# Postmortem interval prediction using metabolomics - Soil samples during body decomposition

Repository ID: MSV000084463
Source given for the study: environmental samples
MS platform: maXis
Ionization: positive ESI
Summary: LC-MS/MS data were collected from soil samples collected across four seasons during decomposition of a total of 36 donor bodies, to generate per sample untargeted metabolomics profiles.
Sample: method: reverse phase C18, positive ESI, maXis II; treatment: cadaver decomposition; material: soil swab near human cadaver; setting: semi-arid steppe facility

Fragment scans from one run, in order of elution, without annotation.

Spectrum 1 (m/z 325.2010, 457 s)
109.105/18, 192.159/9, 195.136/10, 241.173/6, 242.189/10, 247.240/11, 252.158/9, 307.263/7, 323.220/10, 325.200/100

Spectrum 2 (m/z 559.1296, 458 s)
99.087/8, 225.056/10, 299.067/8, 337.095/7, 357.078/11, 373.098/22, 374.100/9, 375.090/7, 557.395/7, 559.126/100

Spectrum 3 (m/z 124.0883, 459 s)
123.085/13, 124.084/100

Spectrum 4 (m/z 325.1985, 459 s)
97.104/10, 121.114/8, 147.119/7, 152.035/7, 269.134/6, 283.222/8, 291.176/9, 309.189/5, 323.247/8, 325.195/100

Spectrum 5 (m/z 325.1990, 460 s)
97.045/9, 187.156/7, 245.226/8, 266.241/6, 273.271/6, 283.212/8, 289.210/6, 290.779/8, 309.273/6, 325.198/100

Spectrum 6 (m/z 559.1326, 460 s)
125.081/20, 227.159/22, 233.047/18, 283.172/20, 373.099/26, 409.269/19, 411.375/23, 542.449/20, 557.380/18, 559.137/100

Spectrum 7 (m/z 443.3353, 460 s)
159.112/23, 233.089/20, 247.200/19, 296.237/18, 423.345/31, 427.349/29, 441.268/26, 441.323/70, 441.375/28, 443.333/100

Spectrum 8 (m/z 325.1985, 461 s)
167.143/34, 183.134/21, 191.182/28, 213.186/27, 247.245/50, 265.249/93, 266.255/30, 283.266/83, 284.261/21, 325.198/100

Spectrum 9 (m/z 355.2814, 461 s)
79.027/22, 111.119/22, 121.060/20, 230.145/43, 247.227/19, 255.116/22, 331.300/51, 353.075/21, 353.290/21, 355.277/100

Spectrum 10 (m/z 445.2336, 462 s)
95.088/16, 179.071/15, 191.105/28, 287.197/21, 409.347/18, 427.355/100, 428.346/20, 443.279/20, 443.330/88, 445.232/72

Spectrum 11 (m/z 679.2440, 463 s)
337.104/69, 338.079/4, 338.109/8, 365.065/5, 365.136/100, 366.083/4, 366.140/23, 677.389/4, 677.425/5, 677.464/5

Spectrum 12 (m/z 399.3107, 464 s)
97.068/91, 107.045/63, 115.069/71, 142.168/63, 175.151/68, 195.147/78, 207.145/52, 284.154/52, 299.157/60, 397.302/100

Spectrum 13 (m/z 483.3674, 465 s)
95.089/7, 97.103/10, 125.096/8, 136.039/4, 171.105/5, 189.088/4, 189.108/10, 227.124/11, 481.344/14, 483.366/100

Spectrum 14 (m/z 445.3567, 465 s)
109.103/26, 175.113/34, 245.138/30, 387.333/30, 409.348/67, 410.339/64, 425.324/25, 427.351/100, 428.360/26, 443.334/82

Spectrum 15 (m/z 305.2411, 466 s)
249.084/22, 283.020/14, 303.100/14, 305.237/100

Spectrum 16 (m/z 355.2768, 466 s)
95.017/35, 109.107/18, 151.092/22, 153.123/18, 198.128/20, 245.228/21, 331.305/39, 337.301/25, 349.328/18, 355.280/100

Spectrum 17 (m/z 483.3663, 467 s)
95.085/26, 108.084/23, 109.098/24, 113.989/23, 125.098/39, 159.103/28, 189.113/100, 227.104/38, 481.306/27, 481.346/79

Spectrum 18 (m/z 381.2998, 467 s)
108.968/30, 135.128/100, 137.061/75, 174.993/66, 193.192/79, 211.103/59, 215.183/85, 259.238/75, 363.304/59, 364.343/64

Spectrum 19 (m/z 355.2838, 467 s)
125.121/29, 147.073/28, 151.950/31, 270.295/26, 313.295/29, 331.295/49, 332.304/100, 333.313/29, 349.212/32, 353.251/29

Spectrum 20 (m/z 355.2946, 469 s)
93.073/43, 97.062/46, 99.050/56, 193.171/37, 313.296/63, 314.305/48, 317.313/32, 331.291/100, 331.327/38, 353.286/63

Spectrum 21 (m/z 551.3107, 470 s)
95.052/20, 123.115/19, 315.284/20, 338.111/36, 339.115/18, 495.222/27, 549.230/37, 549.319/36, 549.379/100, 549.494/34

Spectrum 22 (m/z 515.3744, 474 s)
138.061/43, 259.166/35, 496.396/40, 497.385/46, 512.294/40, 512.359/37, 512.414/100, 513.336/44, 513.384/41, 513.421/40

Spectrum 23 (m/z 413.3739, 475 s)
93.062/20, 147.118/21, 159.114/47, 213.153/20, 227.186/22, 255.186/29, 393.362/33, 395.368/83, 411.352/41, 413.370/100

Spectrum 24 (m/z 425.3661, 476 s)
95.085/100, 173.092/51, 177.165/54, 190.162/48, 269.215/47, 340.265/51, 407.349/94, 407.386/49, 408.353/49, 423.365/49

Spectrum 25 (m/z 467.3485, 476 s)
175.153/49, 187.152/46, 201.161/37, 223.127/27, 299.241/37, 301.221/28, 319.208/30, 327.262/32, 465.329/100, 467.342/68

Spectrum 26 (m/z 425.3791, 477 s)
183.107/57, 191.181/55, 205.146/55, 217.190/74, 245.217/79, 287.247/67, 407.365/75, 409.337/52, 410.382/51, 423.355/100

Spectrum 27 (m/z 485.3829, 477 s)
157.087/97, 173.145/97, 199.132/100, 247.164/100, 270.245/94, 272.205/74, 417.383/99, 443.283/97, 482.348/68, 483.318/78

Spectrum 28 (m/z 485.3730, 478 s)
189.122/18, 211.219/15, 264.168/15, 277.224/16, 328.110/16, 438.351/15, 467.375/15, 482.419/16, 483.342/64, 485.378/100

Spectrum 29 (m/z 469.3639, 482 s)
109.105/60, 159.121/32, 167.142/35, 175.160/41, 247.133/35, 259.177/37, 299.246/44, 451.340/47, 467.353/71, 469.360/100

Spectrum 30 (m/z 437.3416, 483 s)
156.979/2, 203.139/4, 253.153/2, 259.207/2, 263.144/2, 267.169/2, 419.339/4, 421.370/2, 435.283/2, 437.340/100

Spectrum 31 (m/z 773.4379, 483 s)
313.142/3, 337.100/39, 338.104/7, 459.192/3, 459.222/5, 459.321/100, 460.327/33, 461.331/4, 769.561/4, 773.434/3

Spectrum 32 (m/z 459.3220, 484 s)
95.089/3, 175.108/2, 231.212/3, 411.352/4, 439.349/7, 440.371/5, 441.349/2, 457.277/3, 457.356/13, 459.321/100

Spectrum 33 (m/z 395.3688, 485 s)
91.045/63, 107.089/64, 157.099/63, 166.167/63, 207.201/73, 232.204/68, 255.212/63, 301.281/72, 377.325/70, 393.339/100

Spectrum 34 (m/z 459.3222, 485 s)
214.098/7, 229.218/8, 343.250/7, 399.346/8, 411.317/11, 411.370/8, 439.353/21, 440.367/9, 457.376/48, 459.320/100

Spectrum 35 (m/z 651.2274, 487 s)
143.101/3, 155.073/2, 336.846/3, 337.017/3, 337.103/100, 338.112/19, 395.178/3, 647.493/3, 648.454/3, 649.450/5

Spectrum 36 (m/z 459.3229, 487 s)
175.009/27, 189.090/20, 227.180/23, 354.272/21, 359.326/25, 439.358/51, 440.354/20, 442.353/21, 457.382/62, 459.327/100

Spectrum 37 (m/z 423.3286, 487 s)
109.105/27, 173.138/23, 180.971/24, 180.981/27, 205.193/39, 217.205/31, 350.177/24, 421.255/25, 421.287/22, 421.335/100

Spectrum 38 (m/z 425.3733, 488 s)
123.121/19, 189.168/14, 191.180/25, 201.171/17, 205.195/29, 215.180/15, 245.225/21, 407.371/15, 423.347/15, 425.372/100

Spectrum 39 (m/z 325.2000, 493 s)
221.073/14, 227.207/8, 239.186/10, 267.229/7, 270.936/8, 285.277/18, 323.189/8, 325.199/100

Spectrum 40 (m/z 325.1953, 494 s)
181.058/8, 247.078/13, 325.192/100

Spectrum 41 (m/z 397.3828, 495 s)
109.093/22, 111.116/19, 147.120/16, 149.060/17, 175.122/18, 190.169/23, 203.156/21, 203.184/35, 216.181/18, 397.384/100

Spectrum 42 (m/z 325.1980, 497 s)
97.029/17, 107.081/19, 182.099/19, 187.143/13, 213.038/19, 213.059/15, 281.272/15, 293.213/12, 323.214/17, 325.195/100

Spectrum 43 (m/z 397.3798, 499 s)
133.094/62, 149.130/64, 161.115/54, 201.162/78, 209.192/57, 217.199/52, 241.121/77, 344.347/54, 377.220/62, 395.366/100

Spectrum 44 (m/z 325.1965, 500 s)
180.091/9, 181.172/12, 209.171/16, 213.129/8, 227.205/9, 279.881/12, 284.254/8, 323.194/11, 323.321/13, 325.199/100

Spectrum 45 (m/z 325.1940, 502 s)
85.105/85, 111.080/100, 229.219/75, 251.242/64, 255.210/57, 307.316/57, 323.161/39

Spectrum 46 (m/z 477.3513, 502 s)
175.089/10, 179.100/14, 225.069/10, 337.107/11, 364.259/10, 437.316/11, 437.347/12, 439.369/10, 461.291/16, 477.348/100

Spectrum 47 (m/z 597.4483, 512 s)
163.152/8, 235.129/8, 293.193/8, 297.257/10, 298.250/15, 423.365/100, 424.357/27, 425.357/11, 577.453/7, 595.440/13

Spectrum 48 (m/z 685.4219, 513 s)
115.076/30, 117.093/97, 175.129/100, 233.176/62, 291.190/31, 291.218/57, 308.259/32, 666.488/29, 682.482/29, 683.480/39

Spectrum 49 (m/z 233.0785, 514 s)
233.036/30, 233.077/100

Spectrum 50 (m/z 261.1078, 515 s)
91.705/6, 169.698/2, 234.170/5, 261.106/100

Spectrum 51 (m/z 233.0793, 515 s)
233.010/11, 233.077/100, 233.134/8

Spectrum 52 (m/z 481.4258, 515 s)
95.086/11, 119.091/13, 149.136/12, 209.151/12, 267.274/18, 289.205/12, 306.270/12, 479.380/19, 479.417/13, 481.419/100

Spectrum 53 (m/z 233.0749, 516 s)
112.948/4, 233.077/100

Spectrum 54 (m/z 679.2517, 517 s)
337.103/64, 365.139/100, 366.135/30, 551.330/17, 607.377/15, 663.458/26, 664.442/12, 677.451/15, 677.506/12, 677.542/12

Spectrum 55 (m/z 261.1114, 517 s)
185.136/82, 221.161/57, 243.177/100

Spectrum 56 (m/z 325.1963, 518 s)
99.019/82, 102.088/79, 135.109/84, 183.106/47, 191.114/98, 223.100/92, 289.181/50, 291.007/100, 323.324/63

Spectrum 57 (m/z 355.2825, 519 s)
112.120/77, 145.096/69, 149.107/65, 156.098/65, 158.969/100, 213.151/82, 217.197/65, 222.054/81, 255.057/91, 313.269/44

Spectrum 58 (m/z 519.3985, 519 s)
109.099/7, 151.116/5, 165.165/5, 261.130/9, 280.250/5, 300.051/5, 319.220/15, 456.442/5, 517.393/8, 519.400/100

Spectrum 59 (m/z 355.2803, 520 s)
97.063/11, 116.101/11, 197.126/9, 211.248/11, 213.145/13, 217.159/9, 311.192/10, 336.330/13, 353.260/20, 355.279/100

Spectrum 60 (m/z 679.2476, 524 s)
337.105/37, 338.108/8, 365.081/16, 365.136/100, 366.102/6, 366.141/32, 607.390/5, 663.444/6, 675.461/5, 677.490/7

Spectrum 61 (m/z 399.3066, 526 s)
120.084/11, 122.107/10, 243.166/8, 321.323/8, 338.117/10, 339.324/13, 397.248/11, 397.292/18, 397.373/10, 399.309/100

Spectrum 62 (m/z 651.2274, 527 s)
208.096/2, 337.010/5, 337.102/100, 338.099/20, 634.475/3, 648.439/3, 648.464/3, 649.390/3, 649.428/3, 649.488/7

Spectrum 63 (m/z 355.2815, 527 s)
111.100/13, 163.115/8, 173.130/10, 307.148/9, 310.309/9, 353.323/6, 353.361/7, 355.284/100

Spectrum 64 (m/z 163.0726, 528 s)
105.032/100

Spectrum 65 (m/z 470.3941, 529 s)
95.088/11, 163.069/9, 213.174/8, 353.322/8, 411.355/14, 412.372/17, 429.302/14, 429.371/100, 430.372/43, 431.370/15

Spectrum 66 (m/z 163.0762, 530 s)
105.032/20, 163.077/100

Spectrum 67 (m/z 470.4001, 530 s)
173.134/10, 214.158/11, 253.189/12, 339.265/10, 393.349/10, 411.351/41, 429.367/100, 430.328/18, 430.377/47, 447.373/15

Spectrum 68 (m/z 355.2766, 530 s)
201.120/8, 227.133/8, 227.179/8, 241.163/14, 313.180/8, 338.125/6, 340.665/9, 353.218/9, 353.253/9, 355.277/100

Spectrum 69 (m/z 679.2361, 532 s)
307.216/4, 337.105/65, 338.109/8, 364.979/4, 365.018/4, 365.137/100, 366.137/28, 367.134/6, 677.476/3, 677.522/6

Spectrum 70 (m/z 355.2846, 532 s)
222.065/57, 225.158/81, 227.139/34, 302.286/48, 312.333/100, 337.244/41, 338.178/52, 352.420/22, 353.188/27, 353.264/37

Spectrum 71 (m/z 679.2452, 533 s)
267.154/3, 337.103/51, 338.107/18, 365.133/100, 366.137/30, 416.283/3, 676.492/4, 677.453/5, 677.496/4, 677.525/3

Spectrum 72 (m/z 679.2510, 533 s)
205.118/3, 337.108/55, 338.102/13, 339.118/4, 365.132/100, 366.047/4, 366.137/35, 385.201/4, 676.476/5, 677.470/8

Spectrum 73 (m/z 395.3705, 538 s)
115.054/20, 121.100/22, 175.151/15, 199.152/37, 247.242/18, 265.264/15, 310.313/20, 315.301/15, 337.090/16, 395.367/100

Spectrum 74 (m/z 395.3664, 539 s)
125.139/10, 133.100/10, 159.115/14, 171.125/10, 199.146/13, 327.296/13, 337.101/14, 341.262/11, 393.273/19, 395.367/100

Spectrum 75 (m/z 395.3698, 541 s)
93.066/100, 109.100/59, 117.076/58, 135.114/95, 159.118/77, 161.131/58, 173.137/68, 195.121/66, 337.108/63, 378.316/57

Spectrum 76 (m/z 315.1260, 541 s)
105.037/39, 149.061/100, 150.057/30, 213.103/27, 235.094/24, 238.158/20, 287.117/17

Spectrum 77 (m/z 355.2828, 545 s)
162.096/9, 173.104/5, 180.140/13, 271.197/9, 335.250/5, 355.280/100

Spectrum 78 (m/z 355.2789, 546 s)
91.038/11, 123.120/14, 187.119/17, 222.063/10, 237.107/4, 243.217/12, 256.216/4, 337.231/12, 338.331/14, 355.283/100

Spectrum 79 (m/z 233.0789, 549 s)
205.127/11, 233.078/100

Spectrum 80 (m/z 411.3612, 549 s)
97.098/70, 185.131/63, 187.147/86, 201.140/100, 219.166/74, 229.203/55, 305.210/58, 393.279/49, 396.300/85, 409.357/89

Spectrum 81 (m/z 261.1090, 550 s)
112.150/4, 261.112/100

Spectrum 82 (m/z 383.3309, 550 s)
97.095/11, 135.103/11, 146.093/15, 163.114/16, 173.143/14, 247.227/11, 257.203/15, 338.345/14, 381.338/10, 383.332/100

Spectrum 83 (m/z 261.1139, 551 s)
85.239/5, 261.112/100

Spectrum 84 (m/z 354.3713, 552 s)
223.165/15, 281.259/3, 352.144/6, 352.216/14, 352.362/8, 354.372/100

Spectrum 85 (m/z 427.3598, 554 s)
97.094/46, 133.085/35, 175.156/64, 189.164/52, 202.163/38, 203.166/42, 243.217/37, 297.268/35, 409.396/82, 425.359/100

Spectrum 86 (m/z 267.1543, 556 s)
141.087/100, 252.925/29

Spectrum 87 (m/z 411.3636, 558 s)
121.061/57, 130.050/62, 163.151/63, 168.179/48, 195.212/43, 253.197/41, 261.224/41, 330.071/41, 395.382/83, 409.354/100

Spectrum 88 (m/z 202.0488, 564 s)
161.062/5, 162.036/21, 202.046/100

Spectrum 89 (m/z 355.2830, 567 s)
267.153/6, 277.167/10, 310.327/9, 353.340/8, 355.286/100

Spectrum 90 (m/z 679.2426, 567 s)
127.086/4, 198.205/4, 337.103/53, 338.110/7, 365.133/100, 366.143/23, 367.132/4, 676.495/4, 677.505/9, 677.538/10

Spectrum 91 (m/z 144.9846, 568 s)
103.959/11, 112.147/5, 121.969/72, 123.961/19, 144.982/100

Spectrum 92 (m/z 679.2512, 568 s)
204.148/3, 283.260/6, 297.165/4, 337.105/53, 338.111/11, 365.131/100, 366.139/25, 367.136/4, 677.413/3, 677.523/11

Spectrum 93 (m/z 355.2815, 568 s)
109.104/22, 139.115/16, 170.069/13, 181.125/17, 247.758/6, 353.238/9, 355.286/100

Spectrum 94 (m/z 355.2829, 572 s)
193.191/12, 309.195/9, 355.284/100

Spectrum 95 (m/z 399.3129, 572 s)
97.060/15, 97.107/11, 123.088/15, 159.113/11, 171.119/13, 177.106/12, 328.307/11, 381.345/19, 397.389/13, 399.313/100

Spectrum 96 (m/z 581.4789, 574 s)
262.217/6, 262.253/8, 297.260/5, 338.104/5, 387.378/6, 395.372/6, 411.356/28, 479.307/5, 578.418/6, 581.478/100

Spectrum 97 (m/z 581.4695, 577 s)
223.132/6, 257.180/7, 262.249/6, 263.260/6, 297.233/8, 411.369/7, 560.534/8, 578.409/6, 579.464/6, 581.466/100

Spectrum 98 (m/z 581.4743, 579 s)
161.101/7, 262.257/11, 296.221/6, 299.257/7, 325.315/6, 353.267/8, 563.534/7, 567.482/7, 579.491/7, 581.477/100

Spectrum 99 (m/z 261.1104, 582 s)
124.080/5, 126.056/3, 173.050/5, 216.897/5, 227.178/6, 261.109/100

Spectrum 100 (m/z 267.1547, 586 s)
183.101/5, 223.123/12, 250.147/16, 251.080/16, 251.810/6, 267.153/100

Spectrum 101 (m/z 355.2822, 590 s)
127.114/6, 222.061/10, 353.228/12, 353.322/10, 353.352/10, 355.282/100

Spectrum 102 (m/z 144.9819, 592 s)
103.958/14, 121.962/55, 127.110/8, 144.978/100

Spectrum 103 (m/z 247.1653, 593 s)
124.087/100

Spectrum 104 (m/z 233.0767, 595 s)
232.165/12, 233.009/7, 233.038/16, 233.078/100, 233.137/9

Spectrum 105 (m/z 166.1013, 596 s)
97.082/7, 108.069/15, 125.069/17, 136.999/7, 148.058/7, 148.087/10, 166.102/100

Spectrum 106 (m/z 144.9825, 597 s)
103.955/9, 114.963/8, 115.937/7, 115.964/11, 119.975/13, 120.980/8, 121.968/34, 134.961/9, 135.977/7, 144.981/100

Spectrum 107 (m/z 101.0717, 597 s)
92.948/8, 101.073/100

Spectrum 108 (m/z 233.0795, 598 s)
95.082/11, 105.035/12, 111.046/11, 139.969/11, 178.999/12, 188.089/11, 191.963/10, 205.967/12, 215.018/11, 233.078/100

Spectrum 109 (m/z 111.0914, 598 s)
78.004/22, 87.005/62, 88.008/31, 90.949/24, 97.008/21, 98.006/21, 98.959/34, 99.013/100, 100.007/35, 109.014/55

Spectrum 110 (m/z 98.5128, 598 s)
87.009/81, 90.939/64, 96.993/100, 97.009/86

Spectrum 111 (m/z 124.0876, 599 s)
84.959/11, 97.088/4, 102.952/5, 102.970/4, 113.963/8, 114.966/11, 115.937/4, 115.968/8, 116.972/4, 124.088/100

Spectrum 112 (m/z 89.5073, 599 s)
77.013/5, 77.998/12, 81.928/4, 86.004/7, 87.005/100

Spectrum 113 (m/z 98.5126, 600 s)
86.997/100, 88.000/74, 90.950/83
